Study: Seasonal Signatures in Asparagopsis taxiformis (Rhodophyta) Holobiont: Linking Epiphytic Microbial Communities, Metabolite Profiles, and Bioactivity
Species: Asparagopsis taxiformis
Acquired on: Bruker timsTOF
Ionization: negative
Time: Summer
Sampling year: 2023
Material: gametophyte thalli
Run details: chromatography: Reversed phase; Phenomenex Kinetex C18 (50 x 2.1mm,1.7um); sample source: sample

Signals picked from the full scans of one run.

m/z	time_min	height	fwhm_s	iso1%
461.3640	10.50	1.3e4	9	32
749.4627	10.50	4.7e3	11	52
735.4473	10.50	3.2e3	11	-
323.2956	10.53	1.4e4	9	22
591.4628	10.53	3.7e3	30	46
493.3532	10.53	3.0e3	15	-
329.2882	10.56	1.2e5	45	25
668.3176	10.56	3.4e4	9	28
682.3330	10.56	2.4e4	9	31
662.3268	10.56	6.6e3	9	28
648.3107	10.56	4.8e3	21	-
616.2854	10.56	3.1e3	8	-
417.3379	10.59	4.5e4	9	29
477.3582	10.59	3.6e4	9	37
463.3425	10.59	2.7e4	8	30
479.3720	10.59	4.3e3	15	-
359.0627	10.62	4.6e4	9	33
450.2962	10.62	2.1e4	102	-
607.4570	10.62	6.4e3	19	38
621.4747	10.62	5.9e3	21	38
216.8329	10.62	4.4e3	90	-
221.1547	10.62	3.4e3	45	-
653.4591	10.65	2.2e4	44	45
734.3089	10.65	6.2e3	32	36
357.0139	10.65	4.9e3	25	33
665.4942	10.65	3.7e3	17	-
485.2707	10.65	3.2e3	45	-
326.2701	10.68	6.8e4	9	23
112.9856	10.68	2.6e4	92	-
282.2805	10.68	1.7e4	9	22
344.2807	10.68	1.6e4	15	29
736.2883	10.68	1.6e4	13	34
690.2830	10.68	1.3e4	13	33
431.3159	10.68	8.4e3	9	-
726.2595	10.68	7.5e3	11	-
562.4835	10.68	5.6e3	11	40
750.3035	10.68	4.8e3	15	36
581.3578	10.68	4.6e3	88	-
365.2843	10.68	3.3e3	17	-
687.5781	10.72	1.3e5	82	-
689.5793	10.72	3.0e4	82	34
409.3108	10.72	2.5e4	8	-
769.5462	10.72	2.3e4	19	45
695.4266	10.72	1.6e4	9	47
732.2939	10.72	8.2e3	9	-
293.1762	10.72	7.0e3	169	-
441.3375	10.72	6.8e3	8	-
832.6766	10.72	5.5e3	82	-
723.4537	10.72	4.3e3	88	-
403.3245	10.72	3.8e3	89	-
785.6688	10.75	3.1e4	68	-
433.2277	10.75	1.2e4	8	-
715.6090	10.75	1.2e4	77	69
435.2253	10.75	8.6e3	8	-
785.5412	10.75	3.9e3	11	-
612.3310	10.75	3.8e3	61	-
141.0170	10.75	3.7e3	57	-
497.3267	10.75	3.6e3	21	-
479.3053	10.75	3.5e3	61	-
931.4201	10.75	3.4e3	11	66
172.9105	10.78	2.3e4	9	-
162.9823	10.78	1.7e4	7	-
729.6247	10.78	8.0e3	49	60
713.4369	10.78	7.0e3	7	-
534.3018	10.78	6.1e3	7	-
495.3233	10.78	4.7e3	15	-
664.4900	10.78	3.9e3	95	-
481.3027	10.78	3.4e3	106	-
641.5727	10.81	3.4e4	55	-
623.4530	10.81	1.4e4	9	37
534.1769	10.81	1.2e4	7	-
536.1746	10.81	9.1e3	7	-
287.9531	10.81	4.2e3	7	-
336.3273	10.84	1.1e5	7	23
694.2702	10.84	1.0e5	13	27
305.1976	10.84	6.1e4	79	-
396.3484	10.84	2.2e4	7	29
598.2749	10.84	1.4e4	15	32
409.0117	10.84	9.9e3	19	-
172.9580	10.84	7.0e3	13	-
578.2687	10.84	5.6e3	13	31
232.9252	10.84	3.8e3	11	-
154.9474	10.84	3.6e3	90	-
718.3145	10.87	1.1e6	15	30
704.2989	10.87	4.6e5	17	31
312.2910	10.87	2.6e5	15	21
677.5492	10.87	5.8e4	53	51
423.0274	10.87	5.0e4	17	12
1175.7754	10.87	3.1e4	13	78
193.0872	10.87	1.0e4	8	-
1173.7604	10.87	6.2e3	13	79
705.5841	10.87	5.8e3	49	53
821.6452	10.87	5.2e3	51	60
701.5426	10.87	5.0e3	57	65
638.2873	10.87	4.9e3	13	30
681.4123	10.87	4.9e3	9	-
953.4156	10.87	4.4e3	15	45
182.9887	10.87	4.2e3	194	-
569.3286	10.87	3.6e3	53	56
433.2625	10.87	3.2e3	15	-
